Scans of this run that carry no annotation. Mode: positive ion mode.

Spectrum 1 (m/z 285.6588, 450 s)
| m/z | rel. int. |
|---|---|
| 277.155 | 999 |
| 184.076 | 778 |
| 198.969 | 692 |
| 240.103 | 492 |
| 268.151 | 392 |
| 154.946 | 371 |
| 104.107 | 342 |
| 81.072 | 264 |
| 180.957 | 264 |
| 180.977 | 250 |
| 240.027 | 214 |
| 192.961 | 207 |
| 246.988 | 207 |
| 267.070 | 207 |
| 112.989 | 200 |
| 167.046 | 200 |
| 178.049 | 193 |
| 191.190 | 193 |

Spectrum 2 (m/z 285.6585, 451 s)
| m/z | rel. int. |
|---|---|
| 184.072 | 999 |
| 277.154 | 931 |
| 251.105 | 880 |
| 228.976 | 610 |
| 93.068 | 593 |
| 255.814 | 576 |
| 150.058 | 559 |
| 197.102 | 559 |
| 202.045 | 508 |
| 203.103 | 491 |
| 135.926 | 474 |
| 136.930 | 474 |
| 234.940 | 474 |
| 149.013 | 440 |
| 213.967 | 423 |
| 241.103 | 423 |
| 258.031 | 423 |
| 85.100 | 406 |

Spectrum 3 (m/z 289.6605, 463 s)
| m/z | rel. int. |
|---|---|
| 277.153 | 999 |
| 104.106 | 895 |
| 244.952 | 611 |
| 156.922 | 537 |
| 95.088 | 522 |
| 281.158 | 507 |
| 136.934 | 477 |
| 203.058 | 462 |
| 213.940 | 462 |
| 277.066 | 447 |
| 136.046 | 418 |
| 262.138 | 418 |
| 288.072 | 418 |
| 255.992 | 388 |
| 283.106 | 388 |
| 165.035 | 358 |
| 166.948 | 358 |
| 210.970 | 328 |

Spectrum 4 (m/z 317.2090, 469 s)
| m/z | rel. int. |
|---|---|
| 317.206 | 999 |
| 296.145 | 133 |
| 258.152 | 120 |
| 258.030 | 111 |
| 200.071 | 104 |
| 155.115 | 98 |
| 229.000 | 98 |
| 240.135 | 98 |
| 277.139 | 88 |
| 229.117 | 81 |
| 231.067 | 78 |
| 271.118 | 78 |
| 301.158 | 78 |
| 312.112 | 78 |
| 196.073 | 72 |
| 278.209 | 65 |
| 279.033 | 65 |
| 297.942 | 62 |

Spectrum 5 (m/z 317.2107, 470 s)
| m/z | rel. int. |
|---|---|
| 317.209 | 999 |
| 275.147 | 133 |
| 304.684 | 133 |
| 173.057 | 129 |
| 304.182 | 129 |
| 296.101 | 119 |
| 190.995 | 111 |
| 272.211 | 108 |
| 246.984 | 90 |
| 296.684 | 90 |
| 245.121 | 86 |
| 135.083 | 83 |
| 136.933 | 79 |
| 228.976 | 79 |
| 120.082 | 75 |
| 168.002 | 75 |
| 219.944 | 61 |
| 277.157 | 61 |

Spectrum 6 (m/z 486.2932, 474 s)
| m/z | rel. int. |
|---|---|
| 486.288 | 999 |
| 443.254 | 608 |
| 313.278 | 360 |
| 243.212 | 172 |
| 425.250 | 159 |
| 176.995 | 156 |
| 483.359 | 130 |
| 122.029 | 124 |
| 332.098 | 118 |
| 444.260 | 111 |
| 248.129 | 102 |
| 371.691 | 102 |
| 420.158 | 99 |
| 437.266 | 99 |
| 467.301 | 99 |
| 327.290 | 95 |
| 197.117 | 92 |
| 187.107 | 89 |

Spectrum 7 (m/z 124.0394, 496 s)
| m/z | rel. int. |
|---|---|
| 124.041 | 999 |
| 116.973 | 92 |
| 107.077 | 80 |
| 113.965 | 80 |

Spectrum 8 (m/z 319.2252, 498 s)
| m/z | rel. int. |
|---|---|
| 319.223 | 999 |
| 303.238 | 161 |
| 317.214 | 154 |
| 270.140 | 144 |
| 317.178 | 123 |
| 296.880 | 116 |
| 115.037 | 92 |
| 172.958 | 86 |
| 186.036 | 75 |
| 200.070 | 75 |
| 267.266 | 75 |
| 276.151 | 68 |
| 213.233 | 65 |
| 196.999 | 58 |
| 303.973 | 51 |
| 243.027 | 44 |
| 269.118 | 41 |

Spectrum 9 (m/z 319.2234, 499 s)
| m/z | rel. int. |
|---|---|
| 319.224 | 999 |
| 84.083 | 110 |
| 217.127 | 93 |
| 228.976 | 82 |
| 279.235 | 70 |
| 129.023 | 65 |
| 219.209 | 65 |
| 240.102 | 65 |
| 308.993 | 65 |
| 251.088 | 56 |
| 209.047 | 53 |
| 316.991 | 53 |
| 184.074 | 48 |
| 215.058 | 45 |

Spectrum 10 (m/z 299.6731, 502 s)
| m/z | rel. int. |
|---|---|
| 184.074 | 999 |
| 172.954 | 714 |
| 291.173 | 691 |
| 210.974 | 608 |
| 228.986 | 376 |
| 167.062 | 285 |
| 123.119 | 270 |
| 154.941 | 270 |
| 174.907 | 248 |
| 279.151 | 248 |
| 287.146 | 240 |
| 280.229 | 218 |
| 136.929 | 210 |
| 296.059 | 210 |
| 99.080 | 203 |
| 224.111 | 203 |
| 95.085 | 195 |
| 258.046 | 195 |

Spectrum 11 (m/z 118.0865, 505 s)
| m/z | rel. int. |
|---|---|
| 118.088 | 999 |
| 116.031 | 185 |
| 77.006 | 134 |
| 113.889 | 65 |
| 100.074 | 54 |

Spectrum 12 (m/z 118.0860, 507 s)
| m/z | rel. int. |
|---|---|
| 118.087 | 999 |
| 94.943 | 53 |

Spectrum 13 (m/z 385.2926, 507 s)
| m/z | rel. int. |
|---|---|
| 385.290 | 999 |
| 148.064 | 88 |
| 223.167 | 60 |
| 383.332 | 56 |
| 169.053 | 54 |
| 254.123 | 54 |
| 185.084 | 52 |
| 303.187 | 52 |
| 325.184 | 50 |
| 155.085 | 48 |
| 325.247 | 48 |
| 361.124 | 48 |
| 249.013 | 47 |
| 203.101 | 43 |
| 301.164 | 41 |
| 371.203 | 41 |
| 321.185 | 39 |
| 351.259 | 39 |

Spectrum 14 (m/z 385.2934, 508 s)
| m/z | rel. int. |
|---|---|
| 385.292 | 999 |
| 303.181 | 361 |
| 290.791 | 110 |
| 346.696 | 94 |
| 184.077 | 86 |
| 264.170 | 86 |
| 383.280 | 86 |
| 193.194 | 83 |
| 296.069 | 81 |
| 351.653 | 81 |
| 383.230 | 75 |
| 207.116 | 73 |
| 80.948 | 70 |
| 305.173 | 70 |
| 349.164 | 70 |
| 376.760 | 70 |
| 148.068 | 67 |
| 234.993 | 65 |

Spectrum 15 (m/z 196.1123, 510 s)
| m/z | rel. int. |
|---|---|
| 196.112 | 999 |
| 149.015 | 480 |
| 167.022 | 255 |
| 131.005 | 166 |
| 79.052 | 144 |
| 131.091 | 132 |
| 81.070 | 108 |
| 93.073 | 86 |
| 109.064 | 76 |
| 121.101 | 74 |
| 109.106 | 69 |
| 137.005 | 69 |
| 107.088 | 64 |
| 134.107 | 61 |
| 118.940 | 59 |
| 110.103 | 56 |
| 191.000 | 54 |
| 118.070 | 47 |

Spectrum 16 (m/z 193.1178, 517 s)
| m/z | rel. int. |
|---|---|
| 149.012 | 999 |
| 135.044 | 776 |
| 167.025 | 473 |
| 137.128 | 447 |
| 81.070 | 408 |
| 113.096 | 342 |
| 193.119 | 250 |
| 95.082 | 237 |
| 131.001 | 210 |
| 167.076 | 171 |

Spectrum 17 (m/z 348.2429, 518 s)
| m/z | rel. int. |
|---|---|
| 348.246 | 999 |
| 311.188 | 168 |
| 223.050 | 105 |
| 230.138 | 102 |
| 137.129 | 99 |
| 191.050 | 87 |
| 163.020 | 84 |
| 167.087 | 84 |
| 329.208 | 78 |
| 330.761 | 78 |
| 98.974 | 75 |
| 203.124 | 72 |
| 271.329 | 69 |
| 313.177 | 69 |
| 280.893 | 66 |
| 303.214 | 66 |
| 231.130 | 60 |
| 331.300 | 57 |

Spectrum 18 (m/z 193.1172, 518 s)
| m/z | rel. int. |
|---|---|
| 167.026 | 999 |
| 135.043 | 931 |
| 149.015 | 520 |
| 171.020 | 438 |
| 193.120 | 438 |
| 147.095 | 410 |
| 189.981 | 397 |
| 92.986 | 274 |
| 133.062 | 246 |
| 133.101 | 246 |
| 168.945 | 164 |

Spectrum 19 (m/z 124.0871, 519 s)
| m/z | rel. int. |
|---|---|
| 124.089 | 999 |
| 84.958 | 129 |
| 83.059 | 107 |

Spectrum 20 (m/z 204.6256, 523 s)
| m/z | rel. int. |
|---|---|
| 193.117 | 999 |
| 131.000 | 469 |
| 167.023 | 379 |
| 202.123 | 360 |
| 149.008 | 314 |
| 112.993 | 193 |
| 184.117 | 182 |
| 180.106 | 144 |
| 154.049 | 106 |
| 84.960 | 79 |
| 167.003 | 79 |
| 79.053 | 76 |
| 151.151 | 76 |
| 167.067 | 76 |
| 111.112 | 72 |
| 84.080 | 49 |
| 195.152 | 45 |
| 178.106 | 42 |

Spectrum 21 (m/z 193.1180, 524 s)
| m/z | rel. int. |
|---|---|
| 193.116 | 999 |
| 135.044 | 834 |
| 149.011 | 689 |
| 150.091 | 262 |
| 167.019 | 213 |
| 167.011 | 126 |
| 130.998 | 116 |

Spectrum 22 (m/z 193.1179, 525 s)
| m/z | rel. int. |
|---|---|
| 167.021 | 999 |
| 149.013 | 597 |
| 131.001 | 583 |
| 93.074 | 527 |
| 135.047 | 444 |
| 133.065 | 375 |
| 184.109 | 347 |
| 164.987 | 333 |
| 107.088 | 319 |
| 111.116 | 278 |
| 168.027 | 166 |

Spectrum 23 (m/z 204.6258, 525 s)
| m/z | rel. int. |
|---|---|
| 193.119 | 999 |
| 149.014 | 300 |
| 131.002 | 226 |
| 167.023 | 165 |
| 202.122 | 162 |
| 184.116 | 75 |
| 81.071 | 62 |
| 83.088 | 61 |
| 135.120 | 56 |
| 203.121 | 52 |
| 112.992 | 50 |
| 123.116 | 50 |
| 150.017 | 49 |
| 122.106 | 48 |
| 95.086 | 47 |
| 171.018 | 42 |
| 121.102 | 39 |
| 189.778 | 38 |

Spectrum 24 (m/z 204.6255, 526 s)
| m/z | rel. int. |
|---|---|
| 193.118 | 999 |
| 149.014 | 311 |
| 167.023 | 275 |
| 184.118 | 269 |
| 135.120 | 235 |
| 131.007 | 152 |
| 156.092 | 125 |
| 97.099 | 110 |
| 149.132 | 94 |
| 93.072 | 92 |
| 128.115 | 86 |
| 202.125 | 76 |
| 111.118 | 68 |
| 203.119 | 68 |
| 149.043 | 63 |
| 109.103 | 58 |
| 83.081 | 55 |
| 127.112 | 55 |

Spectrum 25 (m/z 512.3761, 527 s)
| m/z | rel. int. |
|---|---|
| 348.243 | 999 |
| 348.745 | 338 |
| 512.372 | 170 |
| 230.135 | 106 |
| 97.102 | 88 |
| 329.203 | 88 |
| 510.281 | 88 |
| 361.153 | 87 |
| 312.193 | 77 |
| 480.284 | 77 |
| 217.132 | 75 |
| 349.739 | 66 |
| 293.182 | 63 |
| 311.188 | 61 |
| 379.059 | 61 |
| 311.262 | 59 |
| 346.706 | 59 |
| 469.730 | 59 |

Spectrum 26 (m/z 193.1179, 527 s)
| m/z | rel. int. |
|---|---|
| 193.119 | 999 |
| 130.997 | 269 |
| 135.043 | 255 |
| 153.958 | 241 |
| 184.111 | 186 |
| 83.087 | 179 |
| 136.047 | 165 |
| 133.066 | 158 |
| 167.019 | 138 |
| 132.003 | 131 |
| 112.012 | 103 |
| 172.026 | 83 |

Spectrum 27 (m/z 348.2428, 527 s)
| m/z | rel. int. |
|---|---|
| 348.242 | 999 |
| 311.194 | 284 |
| 112.029 | 188 |
| 329.205 | 171 |
| 312.195 | 165 |
| 149.011 | 151 |
| 338.720 | 84 |
| 79.054 | 81 |
| 98.974 | 81 |
| 209.087 | 81 |
| 215.178 | 81 |
| 269.014 | 81 |
| 331.343 | 81 |
| 274.017 | 78 |
| 319.219 | 78 |
| 167.043 | 75 |
| 346.331 | 75 |
| 97.064 | 72 |

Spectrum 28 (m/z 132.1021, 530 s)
| m/z | rel. int. |
|---|---|
| 86.097 | 999 |
| 132.100 | 681 |
| 86.975 | 69 |
| 74.976 | 66 |

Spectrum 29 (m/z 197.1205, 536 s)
| m/z | rel. int. |
|---|---|
| 149.013 | 999 |
| 131.001 | 610 |
| 167.020 | 578 |
| 197.121 | 386 |
| 123.123 | 189 |
| 91.054 | 131 |
| 85.065 | 128 |
| 133.098 | 125 |
| 185.038 | 122 |
| 121.108 | 107 |
| 194.111 | 96 |
| 81.067 | 93 |
| 112.990 | 93 |
| 193.159 | 87 |
| 168.027 | 73 |
| 111.052 | 70 |
| 137.133 | 64 |
| 148.975 | 64 |

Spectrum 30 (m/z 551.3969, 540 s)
| m/z | rel. int. |
|---|---|
| 374.258 | 999 |
| 374.760 | 727 |
| 337.205 | 179 |
| 243.144 | 123 |
| 319.192 | 110 |
| 197.121 | 110 |
| 551.392 | 108 |
| 206.127 | 100 |
| 375.261 | 88 |
| 149.011 | 85 |
| 112.028 | 74 |
| 263.233 | 58 |
| 548.394 | 42 |
| 131.001 | 37 |
| 549.377 | 37 |
| 121.034 | 33 |
| 215.129 | 33 |
| 97.098 | 29 |

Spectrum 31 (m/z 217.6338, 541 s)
| m/z | rel. int. |
|---|---|
| 149.013 | 999 |
| 206.126 | 934 |
| 197.121 | 670 |
| 131.002 | 632 |
| 167.023 | 445 |
| 81.070 | 198 |
| 93.073 | 181 |
| 150.017 | 101 |
| 123.116 | 88 |
| 207.125 | 84 |
| 98.977 | 80 |
| 83.086 | 74 |
| 207.172 | 74 |
| 109.101 | 68 |
| 105.069 | 67 |
| 79.051 | 63 |
| 137.010 | 63 |
| 97.061 | 61 |

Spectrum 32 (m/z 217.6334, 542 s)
| m/z | rel. int. |
|---|---|
| 149.012 | 999 |
| 206.124 | 753 |
| 81.069 | 548 |
| 167.022 | 545 |
| 197.118 | 401 |
| 131.005 | 374 |
| 95.084 | 246 |
| 215.124 | 163 |
| 107.086 | 123 |
| 100.987 | 96 |
| 194.947 | 88 |
| 127.112 | 83 |
| 119.086 | 77 |
| 195.122 | 75 |
| 206.222 | 72 |
| 82.981 | 69 |
| 168.032 | 69 |
| 177.086 | 69 |

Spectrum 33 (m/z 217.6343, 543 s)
| m/z | rel. int. |
|---|---|
| 206.127 | 999 |
| 149.014 | 592 |
| 197.119 | 473 |
| 131.002 | 462 |
| 167.025 | 283 |
| 109.099 | 111 |
| 123.120 | 110 |
| 81.071 | 106 |
| 95.087 | 100 |
| 119.087 | 81 |
| 132.008 | 74 |
| 135.116 | 69 |
| 107.087 | 67 |
| 206.214 | 56 |
| 133.100 | 54 |
| 131.024 | 47 |
| 166.978 | 45 |
| 96.088 | 44 |

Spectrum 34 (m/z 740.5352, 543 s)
| m/z | rel. int. |
|---|---|
| 386.257 | 999 |
| 563.396 | 546 |
| 563.903 | 519 |
| 386.762 | 516 |
| 374.257 | 504 |
| 383.242 | 355 |
| 374.758 | 269 |
| 564.403 | 238 |
| 337.204 | 197 |
| 383.744 | 194 |
| 209.119 | 161 |
| 382.748 | 157 |
| 335.167 | 146 |
| 319.193 | 125 |
| 263.239 | 109 |
| 560.379 | 104 |
| 264.240 | 103 |
| 409.201 | 101 |

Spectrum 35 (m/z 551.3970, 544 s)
| m/z | rel. int. |
|---|---|
| 374.259 | 999 |
| 374.760 | 395 |
| 337.206 | 196 |
| 375.262 | 105 |
| 551.394 | 103 |
| 206.124 | 97 |
| 197.121 | 94 |
| 319.197 | 51 |
| 243.145 | 46 |
| 355.218 | 44 |
| 131.002 | 42 |
| 149.013 | 38 |
| 338.208 | 34 |
| 393.228 | 22 |
| 376.758 | 21 |
| 376.261 | 21 |
| 337.274 | 21 |
| 167.023 | 19 |

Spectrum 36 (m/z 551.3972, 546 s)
| m/z | rel. int. |
|---|---|
| 374.259 | 999 |
| 337.205 | 310 |
| 374.761 | 274 |
| 375.262 | 116 |
| 551.398 | 115 |
| 206.126 | 104 |
| 243.148 | 68 |
| 197.120 | 49 |
| 131.000 | 46 |
| 338.207 | 40 |
| 167.022 | 36 |
| 337.276 | 31 |
| 319.192 | 30 |
| 149.013 | 29 |
| 263.239 | 28 |
| 355.213 | 25 |
| 376.261 | 23 |
| 81.069 | 20 |

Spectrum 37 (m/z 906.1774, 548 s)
| m/z | rel. int. |
|---|---|
| 374.259 | 999 |
| 551.398 | 787 |
| 551.899 | 538 |
| 374.761 | 479 |
| 337.205 | 215 |
| 375.261 | 177 |
| 552.392 | 106 |
| 131.002 | 80 |
| 552.899 | 70 |
| 338.208 | 68 |
| 319.197 | 62 |
| 197.121 | 45 |
| 337.275 | 38 |
| 243.148 | 36 |
| 206.124 | 36 |
| 376.750 | 32 |
| 263.240 | 28 |
| 355.213 | 28 |

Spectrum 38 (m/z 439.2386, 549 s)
| m/z | rel. int. |
|---|---|
| 337.205 | 999 |
| 338.202 | 308 |
| 439.239 | 168 |
| 319.195 | 166 |
| 393.227 | 108 |
| 355.217 | 100 |
| 394.231 | 91 |
| 80.951 | 78 |
| 339.227 | 76 |
| 141.058 | 63 |
| 181.194 | 61 |
| 336.971 | 54 |
| 401.304 | 54 |
| 421.259 | 54 |
| 179.143 | 52 |
| 207.136 | 51 |
| 395.983 | 51 |
| 209.189 | 49 |

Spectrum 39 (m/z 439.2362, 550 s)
| m/z | rel. int. |
|---|---|
| 337.205 | 999 |
| 393.231 | 408 |
| 355.212 | 293 |
| 439.234 | 275 |
| 338.206 | 263 |
| 394.241 | 181 |
| 319.196 | 133 |
| 341.180 | 124 |
| 333.179 | 121 |
| 321.219 | 103 |
| 163.109 | 100 |
| 286.354 | 100 |
| 167.109 | 94 |
| 197.120 | 94 |
| 261.148 | 91 |
| 245.102 | 87 |
| 384.331 | 85 |
| 411.248 | 85 |

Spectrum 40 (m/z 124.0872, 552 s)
| m/z | rel. int. |
|---|---|
| 124.087 | 999 |
| 124.039 | 535 |
| 123.093 | 305 |

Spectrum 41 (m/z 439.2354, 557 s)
| m/z | rel. int. |
|---|---|
| 337.205 | 999 |
| 393.232 | 500 |
| 319.194 | 432 |
| 439.236 | 291 |
| 437.316 | 189 |
| 107.088 | 183 |
| 82.943 | 150 |
| 338.217 | 144 |
| 396.258 | 124 |
| 394.232 | 110 |
| 319.043 | 107 |
| 203.189 | 99 |
| 374.266 | 99 |
| 394.163 | 99 |
| 316.993 | 93 |
| 318.254 | 90 |
| 260.117 | 79 |
| 315.277 | 79 |

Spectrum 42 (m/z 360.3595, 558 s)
| m/z | rel. int. |
|---|---|
| 149.012 | 999 |
| 136.123 | 951 |
| 268.299 | 951 |
| 206.122 | 690 |
| 81.068 | 666 |
| 231.168 | 666 |
| 330.199 | 666 |
| 153.127 | 642 |
| 97.102 | 595 |
| 269.299 | 595 |
| 333.284 | 595 |
| 175.154 | 571 |
| 269.230 | 547 |
| 341.307 | 547 |
| 287.223 | 523 |
| 320.182 | 523 |
| 135.121 | 500 |
| 241.242 | 500 |

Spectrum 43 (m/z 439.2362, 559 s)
| m/z | rel. int. |
|---|---|
| 337.205 | 999 |
| 393.228 | 447 |
| 355.221 | 364 |
| 439.233 | 268 |
| 338.209 | 165 |
| 319.192 | 139 |
| 337.121 | 112 |
| 165.093 | 109 |
| 385.316 | 109 |
| 257.112 | 106 |
| 273.157 | 103 |
| 109.101 | 99 |
| 187.980 | 99 |
| 97.098 | 96 |
| 123.119 | 96 |
| 320.896 | 86 |
| 273.139 | 76 |
| 219.137 | 69 |

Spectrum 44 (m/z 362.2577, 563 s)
| m/z | rel. int. |
|---|---|
| 362.258 | 999 |
| 337.205 | 596 |
| 360.362 | 386 |
| 338.214 | 228 |
| 149.015 | 189 |
| 360.250 | 182 |
| 223.047 | 172 |
| 268.296 | 151 |
| 112.028 | 137 |
| 224.203 | 133 |
| 251.253 | 133 |
| 319.188 | 130 |
| 81.069 | 126 |
| 356.227 | 126 |
| 241.109 | 119 |
| 105.070 | 116 |
| 121.033 | 116 |
| 93.070 | 112 |

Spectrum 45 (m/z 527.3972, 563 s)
| m/z | rel. int. |
|---|---|
| 362.255 | 999 |
| 362.757 | 460 |
| 350.262 | 259 |
| 527.398 | 232 |
| 197.126 | 215 |
| 359.750 | 196 |
| 313.206 | 166 |
| 360.249 | 145 |
| 363.260 | 145 |
| 206.124 | 144 |
| 337.206 | 139 |
| 231.144 | 117 |
| 313.268 | 110 |
| 223.051 | 108 |
| 312.902 | 86 |
| 362.220 | 79 |
| 112.022 | 78 |
| 149.013 | 74 |

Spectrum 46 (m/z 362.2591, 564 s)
| m/z | rel. int. |
|---|---|
| 362.257 | 999 |
| 360.368 | 251 |
| 131.001 | 172 |
| 91.054 | 132 |
| 149.012 | 119 |
| 360.255 | 100 |
| 268.297 | 82 |
| 337.211 | 71 |
| 142.077 | 67 |
| 221.232 | 63 |
| 242.031 | 63 |
| 314.199 | 63 |
| 339.253 | 61 |
| 153.128 | 55 |
| 206.127 | 55 |
| 251.006 | 55 |
| 340.265 | 54 |
| 175.148 | 52 |

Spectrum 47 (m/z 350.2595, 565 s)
| m/z | rel. int. |
|---|---|
| 350.258 | 999 |
| 112.029 | 451 |
| 331.218 | 194 |
| 231.141 | 180 |
| 313.203 | 146 |
| 348.265 | 117 |
| 149.012 | 116 |
| 131.001 | 93 |
| 184.077 | 90 |
| 121.031 | 85 |
| 123.946 | 85 |
| 161.867 | 74 |
| 332.221 | 71 |
| 223.050 | 67 |
| 95.089 | 66 |
| 311.195 | 61 |
| 217.081 | 53 |
| 152.991 | 51 |

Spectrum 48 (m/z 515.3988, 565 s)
| m/z | rel. int. |
|---|---|
| 350.258 | 999 |
| 350.757 | 424 |
| 513.350 | 307 |
| 331.216 | 124 |
| 223.048 | 108 |
| 462.259 | 100 |
| 112.027 | 72 |
| 463.271 | 72 |
| 307.265 | 61 |
| 428.267 | 60 |
| 313.209 | 58 |
| 480.270 | 58 |
| 325.143 | 55 |
| 332.223 | 55 |
| 506.375 | 55 |
| 371.754 | 54 |
| 231.104 | 52 |
| 335.211 | 52 |

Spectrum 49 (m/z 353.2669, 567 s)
| m/z | rel. int. |
|---|---|
| 353.269 | 999 |
| 331.160 | 313 |
| 351.262 | 240 |
| 245.231 | 205 |
| 263.235 | 174 |
| 128.985 | 158 |
| 311.147 | 149 |
| 329.166 | 130 |
| 313.222 | 123 |
| 185.010 | 120 |
| 210.185 | 120 |
| 85.099 | 104 |
| 112.030 | 104 |
| 123.118 | 104 |
| 214.049 | 104 |
| 331.222 | 104 |
| 166.996 | 98 |
| 203.031 | 98 |

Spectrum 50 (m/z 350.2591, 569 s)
| m/z | rel. int. |
|---|---|
| 350.254 | 999 |
| 348.259 | 800 |
| 112.029 | 471 |
| 329.161 | 460 |
| 313.192 | 312 |
| 295.193 | 284 |
| 331.211 | 255 |
| 327.161 | 204 |
| 312.733 | 193 |
| 241.193 | 187 |
| 231.140 | 153 |
| 291.764 | 153 |
| 309.146 | 153 |
| 153.018 | 148 |
| 265.257 | 148 |
| 328.174 | 148 |
| 166.133 | 142 |
| 309.024 | 142 |

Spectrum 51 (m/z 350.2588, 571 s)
| m/z | rel. int. |
|---|---|
| 350.257 | 999 |
| 331.214 | 333 |
| 313.203 | 189 |
| 223.051 | 178 |
| 231.144 | 136 |
| 112.029 | 129 |
| 295.194 | 84 |
| 332.217 | 79 |
| 149.012 | 67 |
| 348.265 | 47 |
| 97.100 | 45 |
| 314.208 | 44 |
| 239.828 | 43 |
| 313.266 | 37 |
| 119.019 | 36 |
| 125.138 | 34 |
| 152.061 | 34 |
| 85.099 | 33 |

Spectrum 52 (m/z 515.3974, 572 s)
| m/z | rel. int. |
|---|---|
| 350.258 | 999 |
| 350.759 | 447 |
| 515.396 | 232 |
| 231.145 | 174 |
| 351.260 | 102 |
| 331.216 | 99 |
| 112.028 | 99 |
| 313.205 | 77 |
| 513.352 | 75 |
| 387.239 | 59 |
| 223.047 | 57 |
| 370.773 | 48 |
| 313.272 | 35 |
| 352.258 | 31 |
| 131.006 | 30 |
| 295.197 | 30 |
| 149.013 | 29 |
| 239.240 | 28 |

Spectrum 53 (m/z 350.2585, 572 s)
| m/z | rel. int. |
|---|---|
| 350.257 | 999 |
| 331.217 | 157 |
| 313.208 | 100 |
| 149.011 | 81 |
| 331.283 | 70 |
| 112.027 | 64 |
| 313.272 | 62 |
| 231.148 | 51 |
| 131.001 | 45 |
| 223.047 | 38 |
| 167.026 | 37 |
| 295.195 | 35 |
| 348.262 | 30 |
| 332.223 | 27 |
| 274.175 | 23 |
| 250.169 | 23 |
| 293.203 | 22 |
| 317.216 | 21 |

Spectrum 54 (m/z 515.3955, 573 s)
| m/z | rel. int. |
|---|---|
| 350.258 | 999 |
| 350.761 | 299 |
| 515.398 | 145 |
| 331.214 | 131 |
| 387.242 | 109 |
| 231.146 | 102 |
| 513.351 | 71 |
| 313.202 | 64 |
| 223.051 | 56 |
| 370.773 | 43 |
| 351.760 | 39 |
| 351.262 | 38 |
| 109.102 | 36 |
| 240.148 | 33 |
| 95.087 | 31 |
| 332.216 | 31 |
| 295.197 | 30 |
| 314.208 | 28 |

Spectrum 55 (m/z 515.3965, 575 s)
| m/z | rel. int. |
|---|---|
| 350.259 | 999 |
| 350.760 | 410 |
| 515.393 | 296 |
| 331.217 | 149 |
| 231.145 | 146 |
| 513.319 | 141 |
| 513.347 | 116 |
| 313.206 | 108 |
| 359.265 | 107 |
| 387.239 | 82 |
| 223.050 | 55 |
| 262.155 | 50 |
| 512.344 | 45 |
| 480.264 | 45 |
| 81.068 | 38 |
| 112.028 | 34 |
| 290.191 | 34 |
| 348.283 | 34 |

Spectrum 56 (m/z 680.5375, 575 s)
| m/z | rel. int. |
|---|---|
| 353.266 | 999 |
| 515.395 | 440 |
| 350.256 | 394 |
| 515.896 | 364 |
| 354.267 | 291 |
| 350.758 | 219 |
| 516.408 | 141 |
| 331.214 | 126 |
| 240.150 | 75 |
| 352.272 | 73 |
| 517.391 | 70 |
| 677.479 | 66 |
| 223.051 | 66 |
| 131.001 | 54 |
| 231.144 | 52 |
| 112.029 | 51 |
| 677.409 | 51 |
| 347.250 | 43 |

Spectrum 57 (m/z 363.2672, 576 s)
| m/z | rel. int. |
|---|---|
| 363.264 | 999 |
| 339.223 | 250 |
| 223.050 | 209 |
| 149.013 | 157 |
| 121.036 | 151 |
| 340.224 | 115 |
| 321.209 | 113 |
| 357.228 | 96 |
| 323.217 | 90 |
| 331.220 | 85 |
| 79.052 | 80 |
| 112.031 | 72 |
| 94.016 | 61 |
| 254.128 | 61 |
| 168.067 | 60 |
| 114.023 | 57 |
| 110.995 | 55 |
| 213.071 | 55 |

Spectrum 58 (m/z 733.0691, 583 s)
| m/z | rel. int. |
|---|---|
| 379.282 | 999 |
| 376.275 | 712 |
| 554.422 | 359 |
| 376.777 | 277 |
| 554.923 | 259 |
| 380.287 | 174 |
| 244.153 | 151 |
| 555.421 | 118 |
| 339.220 | 101 |
| 112.028 | 68 |
| 377.282 | 67 |
| 223.049 | 49 |
| 357.233 | 46 |
| 555.928 | 38 |
| 131.000 | 36 |
| 149.010 | 34 |
| 265.256 | 32 |
| 413.252 | 31 |

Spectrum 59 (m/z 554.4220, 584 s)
| m/z | rel. int. |
|---|---|
| 376.272 | 999 |
| 376.777 | 371 |
| 244.154 | 289 |
| 339.223 | 199 |
| 554.414 | 169 |
| 223.051 | 122 |
| 413.259 | 87 |
| 377.284 | 67 |
| 83.083 | 55 |
| 207.134 | 54 |
| 357.232 | 53 |
| 395.249 | 37 |
| 551.395 | 37 |
| 149.016 | 36 |
| 321.201 | 33 |
| 434.924 | 33 |
| 340.233 | 32 |
| 378.276 | 32 |

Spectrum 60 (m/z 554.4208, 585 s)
| m/z | rel. int. |
|---|---|
| 376.274 | 999 |
| 376.778 | 286 |
| 554.419 | 183 |
| 339.218 | 140 |
| 244.151 | 85 |
| 377.273 | 79 |
| 321.213 | 72 |
| 207.135 | 65 |
| 340.226 | 51 |
| 223.049 | 43 |
| 112.028 | 42 |
| 357.230 | 41 |
| 149.010 | 39 |
| 413.255 | 32 |
| 265.244 | 28 |
| 131.001 | 24 |
| 121.101 | 20 |
| 377.785 | 19 |

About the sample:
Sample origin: Mus musculus
Instrument: maXis
Health: NASH, obesity, ABX
Antibiotics: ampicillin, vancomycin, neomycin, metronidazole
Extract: ethanol-water (9:1)
Strain: C57Bl/6
Time: 6 months
Material: feces
Treatment: high-fat diet
Method: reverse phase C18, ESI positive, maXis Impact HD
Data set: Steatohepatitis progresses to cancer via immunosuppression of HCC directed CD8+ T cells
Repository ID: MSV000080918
